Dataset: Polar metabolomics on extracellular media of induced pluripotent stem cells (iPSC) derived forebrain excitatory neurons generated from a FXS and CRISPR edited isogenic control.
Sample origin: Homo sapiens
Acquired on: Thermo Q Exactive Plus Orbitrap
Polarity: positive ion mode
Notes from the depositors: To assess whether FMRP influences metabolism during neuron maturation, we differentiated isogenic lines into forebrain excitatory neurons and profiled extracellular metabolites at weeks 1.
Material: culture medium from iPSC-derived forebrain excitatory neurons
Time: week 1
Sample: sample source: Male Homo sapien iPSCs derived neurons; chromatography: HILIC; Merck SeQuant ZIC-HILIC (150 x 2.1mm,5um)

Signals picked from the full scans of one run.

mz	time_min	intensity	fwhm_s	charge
104.071	9.48	4.7e5	16	-
86.097	9.50	1.2e6	10	-
131.118	9.50	6.1e5	6	-
74.097	9.52	6.1e6	25	-
130.159	9.52	9.1e5	45	-
113.108	9.52	7.9e5	22	-
111.075	9.57	5.4e5	39	-
157.080	9.60	2.1e6	47	-
214.082	9.60	9.5e5	19	1
309.165	9.60	9.5e5	15	1
72.081	9.67	7.7e5	33	-
104.071	9.67	5.9e5	13	-
111.056	9.69	2.5e6	51	-
86.097	9.69	1.2e6	19	-
88.076	9.72	3.0e6	42	-
119.090	9.74	6.7e5	19	-
104.107	9.77	4.3e6	6	-
74.097	9.81	6.4e6	25	-
239.014	9.81	9.9e5	32	1
131.118	9.86	8.9e5	22	-
139.018	9.89	6.1e5	13	-
131.118	9.98	7.5e5	39	-
123.041	10.01	1.4e6	128	-
104.107	10.03	1.0e8	9	-
86.097	10.03	1.1e6	52	-
139.018	10.03	7.6e5	46	-
97.992	10.03	4.9e5	30	-
104.107	10.10	1.2e8	13	1
105.104	10.10	4.7e5	12	-
337.171	10.15	3.4e6	13	1
74.097	10.18	7.3e6	14	-
309.165	10.20	6.0e5	13	1
139.123	10.20	5.9e5	99	-
72.081	10.35	6.8e5	26	-
265.112	10.37	1.2e7	32	1
74.097	10.37	6.9e6	12	1
122.071	10.37	4.5e6	33	1
116.071	10.37	9.8e5	16	-
144.048	10.39	2.2e6	31	1
130.159	10.39	9.2e5	26	-
139.123	10.44	6.4e5	15	-
123.041	10.56	1.4e6	12	-
140.082	10.56	8.5e5	19	1
140.082	10.64	7.8e5	12	-
128.954	10.66	5.3e5	55	-
74.097	10.76	7.5e6	16	-
139.018	10.78	6.9e5	23	-
130.159	10.81	1.0e6	6	-
131.118	10.81	5.1e5	35	-
74.097	10.83	8.1e6	12	-
140.082	10.83	5.5e5	16	-
88.076	10.95	3.0e6	7	-
86.097	10.98	1.1e6	23	-
116.071	10.98	1.0e6	66	-
88.076	11.00	3.2e6	6	-
130.159	11.00	9.7e5	13	-
72.081	11.03	6.3e5	16	-
74.097	11.05	8.4e6	6	1
139.123	11.10	7.4e5	34	-
123.055	11.10	5.1e5	31	-
86.097	11.17	8.5e5	6	-
104.107	11.32	2.8e6	16	-
88.076	11.42	3.4e6	13	-
75.100	11.46	4.8e5	23	-
74.097	11.54	1.0e7	13	1
113.108	11.56	1.0e6	57	-
130.159	11.56	1.0e6	17	-
72.081	11.56	7.3e5	36	-
131.118	11.56	4.9e5	28	-
90.092	11.59	7.6e5	68	-
104.107	11.61	2.2e6	7	-
74.097	11.66	8.9e6	6	-
104.107	11.68	1.9e6	30	-
128.954	11.71	5.0e5	77	-
123.041	11.75	1.4e6	71	-
123.055	11.75	4.7e5	31	-
86.097	11.78	8.8e5	9	-
72.081	11.88	6.8e5	7	-
74.097	11.92	1.0e7	13	-
86.097	11.97	8.0e5	17	-
123.041	12.04	1.4e6	19	-
72.081	12.04	7.7e5	23	-
74.097	12.07	1.2e7	12	1
88.076	12.07	3.5e6	51	-
130.159	12.07	1.2e6	32	-
113.108	12.07	1.1e6	20	-
139.018	12.07	7.2e5	61	-
144.982	12.24	1.2e6	28	-
75.100	12.24	4.7e5	10	-
123.041	12.29	1.3e6	10	-
86.097	12.29	8.2e5	10	-
74.097	12.31	1.0e7	6	-
139.018	12.31	6.7e5	28	1
130.159	12.34	1.1e6	15	-
74.097	12.36	1.1e7	6	-
131.118	12.38	4.6e5	26	-
131.086	12.43	4.6e5	61	-
90.092	12.46	7.4e5	20	-
74.097	12.48	1.1e7	9	1
88.076	12.48	3.5e6	14	-
130.159	12.48	1.1e6	6	-
86.097	12.48	7.5e5	13	-
104.107	12.53	7.7e5	42	-
251.160	12.55	1.0e7	20	1
84.081	12.55	3.3e6	7	-
74.097	12.58	1.2e7	12	-
233.149	12.58	1.0e6	20	1
462.248	12.58	1.0e6	17	1
123.055	12.60	5.4e5	52	-
191.077	12.62	5.7e5	25	1
131.118	12.62	5.4e5	26	-
139.123	12.65	9.5e5	92	-
191.103	12.65	6.2e5	19	1
147.113	12.70	1.4e7	19	1
130.086	12.70	1.1e7	19	1
84.081	12.70	4.9e6	17	1
358.200	12.70	1.3e6	17	1
234.077	12.70	1.0e6	25	1
129.102	12.72	6.5e5	22	1
74.097	12.77	1.2e7	12	-
88.076	12.77	3.5e6	9	-
130.159	12.77	1.2e6	17	-
86.097	12.87	8.5e5	17	-
72.081	12.87	8.1e5	38	-
75.100	12.87	6.8e5	36	-
113.108	12.89	1.1e6	20	-
119.090	12.89	6.4e5	54	-
139.018	12.89	6.0e5	23	-
88.076	12.91	3.3e6	7	-
144.982	12.91	2.3e6	100	1
123.055	12.91	5.6e5	19	-
131.086	12.96	4.9e5	51	-
113.108	12.99	1.0e6	9	-
88.076	13.01	3.7e6	13	-
130.159	13.01	1.3e6	20	-
90.092	13.01	8.2e5	22	-
86.097	13.01	7.0e5	7	-
139.018	13.01	6.4e5	7	-
74.097	13.03	1.4e7	25	-
146.980	13.06	1.0e6	104	-
123.055	13.06	5.1e5	7	-
116.071	13.11	1.2e6	39	-
111.092	13.13	6.9e5	237	-
75.100	13.15	6.3e5	10	-
181.139	13.18	1.5e6	26	-
386.206	13.18	1.4e6	23	1
90.092	13.18	8.1e5	35	-
197.101	13.18	7.5e5	25	1
72.081	13.18	6.9e5	17	-
175.119	13.20	4.7e7	26	1
176.116	13.20	7.1e5	25	1
139.018	13.20	6.2e5	14	-
158.092	13.20	5.4e5	26	1
219.109	13.20	5.3e5	23	-
74.097	13.23	1.3e7	14	-
86.097	13.23	7.5e5	33	-
130.098	13.25	5.8e5	30	-
112.087	13.30	5.0e5	20	-
75.100	13.35	6.2e5	13	-
112.087	13.44	7.5e5	13	-
72.081	13.49	8.2e5	14	-
74.097	13.54	1.3e7	26	-
88.076	13.54	3.6e6	25	-
130.159	13.54	1.3e6	38	-
86.097	13.61	7.0e5	15	-
75.100	13.61	5.7e5	12	-
123.041	13.69	1.3e6	74	-
88.076	13.71	3.4e6	22	-
112.087	13.71	7.5e5	26	-
123.041	13.81	1.3e6	13	-
130.159	13.81	1.2e6	9	-
72.081	13.81	8.8e5	16	-
123.041	13.98	1.3e6	10	-
130.159	13.98	1.3e6	7	-
86.097	13.98	7.3e5	9	-
72.081	14.00	9.2e5	13	-
74.097	14.02	1.3e7	10	1
74.097	14.10	1.2e7	7	-
112.087	14.10	6.4e5	36	-
86.097	14.10	5.8e5	9	-
130.159	14.19	1.2e6	12	-
130.159	14.34	1.2e6	9	-
90.092	14.41	7.5e5	48	-
111.092	14.41	6.5e5	10	-
123.040	14.44	1.4e6	13	-
72.081	14.48	1.0e6	32	-
74.097	14.51	1.4e7	16	-
88.076	14.56	3.6e6	12	-
123.041	14.56	1.3e6	28	1
86.097	14.58	7.1e5	20	-
74.097	14.65	1.4e7	13	-
131.086	14.65	4.8e5	83	-
130.159	14.73	1.3e6	23	-
90.092	14.87	8.0e5	29	-
74.097	14.90	1.4e7	16	-
88.076	14.90	3.6e6	10	-
86.097	14.97	6.5e5	10	-
119.090	14.99	4.8e5	9	1
74.097	15.09	1.4e7	12	-
88.076	15.14	3.6e6	23	-
130.159	15.16	1.5e6	42	-
74.097	15.21	1.4e7	28	-
123.041	15.26	1.3e6	35	-
123.055	15.28	6.5e5	135	-
90.092	15.33	7.6e5	10	-
72.081	15.36	1.2e6	42	-
139.018	15.36	6.7e5	186	-
86.097	15.36	6.3e5	19	-
90.092	15.48	7.9e5	9	-
88.076	15.55	3.8e6	20	-
90.092	15.55	8.6e5	15	-
86.097	15.57	6.4e5	13	-
131.086	15.60	5.3e5	31	-
86.097	15.65	5.9e5	17	-
123.041	15.69	1.2e6	9	-
74.097	15.77	1.3e7	20	-
74.097	16.03	1.4e7	10	-
130.159	16.06	1.5e6	44	-
90.092	16.06	8.3e5	32	-
86.097	16.11	5.2e5	10	-
88.076	16.20	3.2e6	10	-
74.097	16.30	1.5e7	9	-
123.055	16.32	7.2e5	65	-
74.097	16.42	1.4e7	10	-
